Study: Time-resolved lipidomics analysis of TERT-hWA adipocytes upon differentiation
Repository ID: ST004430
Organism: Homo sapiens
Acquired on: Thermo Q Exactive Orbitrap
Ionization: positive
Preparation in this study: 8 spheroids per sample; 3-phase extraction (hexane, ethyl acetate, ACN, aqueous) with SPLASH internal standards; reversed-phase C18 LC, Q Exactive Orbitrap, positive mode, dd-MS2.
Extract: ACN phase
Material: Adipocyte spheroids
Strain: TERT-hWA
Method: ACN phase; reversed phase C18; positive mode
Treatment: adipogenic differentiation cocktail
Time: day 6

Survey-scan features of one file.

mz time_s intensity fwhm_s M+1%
568.4785 325 1.2e5 11 -
444.3234 325 5.2e4 86 -
576.8447 325 4.6e4 313 -
403.3616 325 4.1e4 35 -
357.3001 325 3.9e4 43 -
416.2760 325 3.9e4 54 -
334.2951 325 3.1e4 24 -
406.2436 328 3.1e4 19 -
362.3266 330 5.4e4 94 -
413.3036 330 4.0e4 27 -
271.1154 330 4.0e4 150 -
798.5897 330 3.9e4 41 -
464.3944 330 3.7e4 41 -
554.7852 330 3.6e4 67 -
265.1796 330 3.0e4 65 -
334.1861 330 3.0e4 27 -
292.2120 330 2.8e4 24 -
691.4184 330 2.5e4 16 -
328.3210 333 1.0e5 38 -
486.7972 333 3.2e4 33 -
391.3186 336 5.0e4 62 -
391.2581 338 1.3e5 65 -
480.4262 338 1.2e5 19 -
420.3687 338 1.1e5 62 -
391.3057 338 9.1e4 51 -
379.2821 338 4.4e4 86 -
470.8123 338 4.2e4 140 -
481.2548 338 4.0e4 33 -
478.3531 341 8.1e4 70 -
473.3218 341 7.5e4 57 -
276.1193 341 5.1e4 959 -
524.3950 341 4.5e4 33 -
819.5170 341 4.3e4 46 -
336.2383 341 4.0e4 190 -
507.3694 341 3.8e4 48 -
276.2171 341 3.7e4 161 -
449.3382 341 3.7e4 30 -
495.8339 341 3.5e4 105 -
260.1494 341 3.2e4 57 -
309.2828 341 3.1e4 33 -
436.3113 344 1.2e5 67 -
436.3176 344 1.0e5 62 -
391.2634 344 9.9e4 62 -
630.8049 344 6.9e4 382 -
413.2436 344 5.5e4 70 -
536.8032 344 4.4e4 374 -
261.1486 344 4.2e4 54 -
436.3027 344 4.0e4 41 -
253.2161 344 3.6e4 84 -
352.2482 344 3.4e4 19 -
330.2279 344 2.8e4 43 -
436.4000 347 1.3e5 16 -
484.8008 347 5.3e4 428 -
348.2384 347 4.5e4 238 -
323.1895 347 4.5e4 33 -
654.3322 347 4.1e4 30 -
468.8908 347 3.8e4 13 -
434.3248 347 3.4e4 16 -
461.3635 349 1.5e5 8 -
472.4363 349 1.2e5 11 -
494.8297 349 1.1e5 380 -
444.4047 349 9.8e4 16 -
458.4204 349 7.7e4 16 -
592.4028 349 5.6e4 40 -
496.8267 349 4.6e4 305 -
418.8098 349 4.3e4 54 -
283.1903 349 3.3e4 19 -
674.7741 349 3.1e4 22 -
447.3477 349 2.8e4 19 -
340.2120 349 2.8e4 32 -
546.3430 352 1.4e5 51 -
563.3703 352 1.1e5 51 -
405.3000 352 7.7e4 65 -
491.3490 352 3.9e4 40 -
672.7773 352 3.3e4 13 -
404.2644 352 2.8e4 22 -
871.5617 355 6.9e4 46 58
282.8349 355 3.4e4 51 -
298.3106 355 3.3e4 19 -
1131.6171 357 5.8e4 13 70
427.2823 357 5.3e4 65 -
1110.6854 357 4.1e4 11 -
472.4884 357 3.7e4 24 -
253.1421 357 2.7e4 16 -
483.2911 360 4.2e4 48 -
258.1703 360 4.1e4 270 -
294.2641 360 3.9e4 78 -
606.7878 360 3.7e4 134 -
294.1914 360 3.1e4 35 -
340.9306 360 3.1e4 32 -
546.4076 363 1.2e5 51 40
490.3452 363 9.2e4 54 -
478.4104 363 6.8e4 51 -
766.7787 363 4.7e4 257 -
371.1013 363 4.5e4 57 -
436.3674 363 3.7e4 19 -
506.2104 363 3.6e4 19 -
832.5781 363 3.5e4 38 -
504.3216 363 3.0e4 38 -
688.7628 363 2.8e4 16 -
955.5705 365 4.7e4 11 -
356.3528 365 2.8e4 19 -
368.8718 365 2.8e4 21 -
522.3115 368 9.3e4 46 40
307.8570 368 3.2e4 45 -
532.3920 371 1.0e5 54 -
518.3761 371 6.8e4 56 -
583.2955 371 4.6e4 46 -
400.9033 371 3.4e4 32 -
326.2540 371 2.8e4 62 -
654.3328 371 2.8e4 24 -
252.9974 371 2.7e4 21 -
730.2454 373 1.1e5 13 -
831.5752 373 6.7e4 59 -
708.8207 373 5.8e4 326 -
334.1861 373 3.5e4 19 -
520.3636 376 5.1e4 48 -
967.5913 379 1.2e5 19 60
684.5627 379 6.8e4 11 -
990.6673 379 5.8e4 19 62
292.8636 379 5.5e4 516 -
470.8123 379 3.7e4 169 -
327.3817 379 2.9e4 16 -
407.3338 379 2.5e4 16 -
377.3266 379 2.5e4 27 -
301.9004 381 4.7e4 394 -
482.3246 381 3.9e4 35 -
385.1540 381 3.4e4 16 -
385.1844 384 3.1e4 16 -
554.7853 384 2.7e4 24 -
376.3421 387 4.0e4 53 -
332.2434 387 3.1e4 83 -
308.2072 387 2.9e4 21 -
746.5335 389 4.4e4 13 -
596.5102 392 8.4e4 13 -
324.3262 392 3.8e4 11 -
294.1918 392 2.9e4 19 -
257.0997 392 2.9e4 29 -
316.1755 392 2.8e4 19 -
381.3409 392 2.7e4 19 -
631.8086 395 2.9e4 29 -
295.1155 395 2.8e4 40 -
470.3636 397 1.3e5 48 36
425.3055 397 1.1e5 43 28
450.3373 397 1.0e5 11 -
316.2121 400 5.0e4 412 -
604.7905 400 3.7e4 206 -
328.2482 400 3.7e4 80 -
820.7782 400 3.1e4 48 -
552.4840 403 9.1e4 13 -
262.2532 405 3.3e4 48 -
552.7885 408 4.1e4 391 -
834.7659 408 3.5e4 249 -
311.1848 408 2.7e4 19 -
508.4578 411 8.7e4 19 -
391.1078 411 3.7e4 56 -
886.7687 411 3.2e4 69 -
777.8133 411 3.2e4 32 -
555.1775 411 2.4e4 11 -
326.3420 413 1.0e5 53 -
471.2877 416 1.4e5 43 32
436.4002 416 2.8e4 22 -
323.1905 416 2.6e4 24 -
330.2280 419 3.0e4 51 -
330.3006 419 2.8e4 19 -
325.1997 419 2.4e4 22 -
488.3953 421 1.5e5 32 31
493.3506 421 1.2e5 32 32
464.4315 421 9.2e4 19 -
272.9449 421 3.5e4 43 -
327.3818 421 3.3e4 43 -
516.4267 424 1.4e5 30 30
509.3253 424 4.7e4 30 -
316.2485 424 4.4e4 198 -
302.2327 424 3.9e4 386 -
462.1469 424 3.8e4 174 -
292.2122 424 3.5e4 104 -
358.3319 424 3.5e4 51 -
392.2659 424 3.4e4 69 -
276.1808 424 3.3e4 70 -
448.4002 427 5.8e4 40 -
393.2876 427 4.0e4 67 -
564.8147 427 3.1e4 67 -
582.8630 427 2.8e4 24 -
253.2161 427 2.8e4 32 -
283.1756 427 2.5e4 35 -
580.2287 430 1.5e5 24 54
421.8891 430 3.7e4 104 -
294.1917 430 3.2e4 24 -
340.2119 430 3.1e4 22 -
374.2538 430 3.0e4 83 -
445.3311 430 2.9e4 16 -
1187.6810 432 8.0e4 11 -
344.2071 432 3.1e4 96 -
467.3143 432 2.9e4 13 -
504.8590 435 1.4e5 366 -
426.8419 435 1.3e5 492 -
710.4908 435 1.3e5 11 -
420.4052 435 9.6e4 43 -
673.5287 435 4.8e4 24 -
371.1015 435 4.6e4 32 -
316.1755 435 3.0e4 43 -
1138.7574 438 1.1e5 13 59
428.8387 438 4.8e4 372 -
640.8342 440 8.3e4 316 -
676.4916 440 6.2e4 24 -
269.0745 440 6.0e4 546 -
844.7944 440 3.3e4 78 -
272.9449 440 3.3e4 19 -
326.2688 440 3.1e4 35 -
358.8541 443 1.4e5 540 -
572.8469 443 1.0e5 366 -
562.8175 443 9.7e4 380 34
510.3562 443 9.1e4 27 -
698.7922 443 5.6e4 356 -
359.2540 443 5.0e4 495 -
538.8001 443 4.7e4 179 -
408.9186 443 4.6e4 185 -
762.8206 443 4.6e4 254 -
427.8469 443 4.5e4 225 -
468.8906 443 4.4e4 112 -
620.7762 443 4.4e4 136 -
278.2693 443 4.0e4 136 -
307.8570 443 3.6e4 32 -
492.8851 443 3.6e4 139 -
280.0970 443 3.3e4 27 -
283.9732 443 3.1e4 46 -
298.3471 443 3.1e4 30 -
489.8763 443 3.1e4 99 -
521.8492 443 2.7e4 40 -
626.8450 446 7.4e4 335 -
709.8254 446 4.6e4 212 -
447.3149 446 3.8e4 32 -
317.8857 446 3.7e4 163 -
307.1901 446 3.6e4 19 -
469.2948 446 3.6e4 32 -
492.3678 446 3.4e4 19 -
280.2121 446 3.1e4 21 -
859.6064 448 1.1e5 37 65
534.3952 448 1.1e5 11 54
534.4525 448 9.0e4 43 -
776.8071 448 4.7e4 267 -
495.8339 448 4.1e4 48 -
635.8792 448 3.6e4 24 -
548.4681 451 1.3e5 43 -
520.4369 451 8.9e4 45 -
376.3787 451 5.9e4 40 -
262.2531 451 3.2e4 22 -
541.4508 451 3.2e4 75 -
573.8504 454 6.3e4 316 -
684.8036 454 5.7e4 340 -
571.3786 454 5.6e4 11 -
273.1388 454 3.5e4 102 -
283.1905 454 3.1e4 117 -
257.0997 456 3.0e4 24 -
375.0667 459 3.9e4 262 -
439.8721 459 3.0e4 53 -
364.3061 459 2.5e4 24 -
472.4380 462 5.6e4 32 -
282.8350 462 3.8e4 96 -
672.7780 462 3.3e4 59 -
327.3818 462 3.2e4 56 -
631.8090 462 3.0e4 21 -
374.8393 462 2.9e4 27 -
323.1904 462 2.8e4 22 -
284.2223 462 2.8e4 32 -
752.5230 464 6.0e4 19 -
587.3733 467 7.9e4 11 -
549.4715 467 5.7e4 32 -
521.4404 467 3.8e4 35 -
803.5441 467 2.9e4 21 -
616.8162 470 6.3e4 370 -
463.3191 472 7.8e4 51 -
583.8797 472 7.2e4 311 -
582.8631 472 3.4e4 32 -
297.1312 472 3.3e4 32 -
252.1810 472 3.0e4 91 -
309.1311 472 2.9e4 19 -
259.2054 472 2.7e4 56 -
852.5612 475 6.5e4 11 -
728.5232 475 6.2e4 48 -
352.1030 475 3.5e4 115 -
463.3693 475 3.0e4 13 -
404.2648 475 3.0e4 35 -
418.8101 475 2.8e4 107 -
589.3898 478 1.1e5 11 -
448.4365 478 6.1e4 24 -
716.5240 478 3.4e4 16 -
432.9188 480 2.6e4 13 -
476.9058 483 3.4e4 61 -
265.1425 483 2.6e4 24 -
702.5371 486 3.5e4 56 -
729.5271 486 3.0e4 40 -
316.2849 486 2.7e4 27 -
777.8130 488 3.5e4 83 -
272.9449 488 2.5e4 24 -
638.4419 491 4.3e4 13 -
902.7528 491 3.0e4 51 -
830.8095 491 2.8e4 16 -
343.1733 491 2.8e4 27 -
734.4974 494 1.2e5 19 -
537.3561 494 8.7e4 19 -
271.0329 494 6.3e4 262 -
536.8789 494 2.9e4 24 -
346.0321 494 2.5e4 29 -
964.7859 496 4.0e4 160 -
393.2875 496 3.7e4 37 -
393.3394 499 6.1e4 27 -
483.2912 499 4.0e4 19 -
495.8341 499 3.1e4 24 -
635.8797 499 3.1e4 32 -
309.1676 499 2.8e4 37 -
620.7763 499 2.8e4 27 -
497.3610 502 5.8e4 32 -
445.3355 502 4.8e4 16 -
385.1841 502 3.6e4 80 -
974.8148 502 3.5e4 43 -
886.7692 504 3.8e4 86 -
475.3788 507 5.7e4 32 -
830.5757 510 9.6e4 13 -
852.5594 510 9.2e4 11 -
320.2434 510 4.3e4 198 -
576.4662 512 1.4e5 13 -
696.4764 512 6.3e4 13 -
295.9427 512 2.7e4 43 -
726.5052 515 1.3e5 27 -
724.5072 515 1.1e5 21 51
801.5989 515 9.4e4 43 59
569.3853 515 7.6e4 13 -
694.8328 515 6.2e4 327 -
679.4496 515 5.8e4 13 -
802.5363 515 5.0e4 48 -
271.1898 515 3.0e4 56 -
281.1364 515 3.0e4 30 -
820.5081 518 8.2e4 21 65
385.1539 518 3.5e4 152 -
548.5252 518 3.2e4 11 -
297.1685 518 2.6e4 38 -
283.1905 521 3.5e4 43 -
727.5088 523 5.5e4 27 -
404.4101 523 4.5e4 27 -
316.2484 523 4.5e4 144 -
330.2640 523 3.9e4 200 -
284.2222 523 3.3e4 19 -
874.5576 526 1.1e5 19 47
787.6195 526 1.0e5 11 -
922.5005 526 9.8e4 13 -
778.5373 526 6.9e4 45 -
777.5394 526 6.7e4 11 -
662.4762 526 4.0e4 13 -
257.1365 526 3.4e4 157 -
374.2539 526 3.2e4 24 -
283.1752 526 3.1e4 19 -
608.4679 529 6.9e4 11 -
294.1915 529 3.5e4 43 -
392.3738 529 3.5e4 115 -
292.2121 529 3.3e4 51 -
279.1799 529 2.9e4 16 -
321.2056 529 2.8e4 21 -
904.5911 531 6.9e4 11 -
259.2054 531 3.2e4 29 -
317.1359 531 2.8e4 21 -
271.2270 534 3.2e4 32 -
481.4734 536 6.2e4 19 -
792.5779 536 3.9e4 11 -
421.8889 536 3.4e4 35 -
326.2688 536 3.4e4 16 -
582.8631 536 3.1e4 51 -
259.1524 536 3.0e4 43 -
343.1730 536 2.6e4 16 -
828.5514 539 4.0e4 11 -
273.1388 539 3.9e4 35 -
311.1841 539 2.7e4 35 -
428.8388 542 3.8e4 51 -
766.7788 542 3.5e4 56 -
400.2333 542 3.1e4 123 -
385.8734 542 3.0e4 19 -
641.8379 544 5.7e4 335 -
803.5424 544 5.2e4 101 -
499.2893 544 5.1e4 16 -
309.1311 544 3.5e4 72 -
280.2123 544 3.3e4 27 -
310.2011 544 2.9e4 24 -
709.8254 547 4.1e4 53 -
752.7911 547 4.1e4 61 -
834.7651 547 3.8e4 32 -
964.7854 547 3.7e4 48 -
538.8002 547 3.6e4 43 -
604.7905 547 2.8e4 19 -
750.7942 550 6.7e4 289 -
327.1417 550 6.2e4 289 -
906.8265 550 4.9e4 303 -
337.2348 550 4.7e4 158 -
546.3436 550 3.5e4 99 -
468.8906 550 3.4e4 40 -
416.8129 550 3.3e4 32 -
886.7690 550 3.2e4 53 -
476.9057 550 3.0e4 29 -
346.0320 550 2.9e4 37 -
692.5230 552 1.2e5 24 42
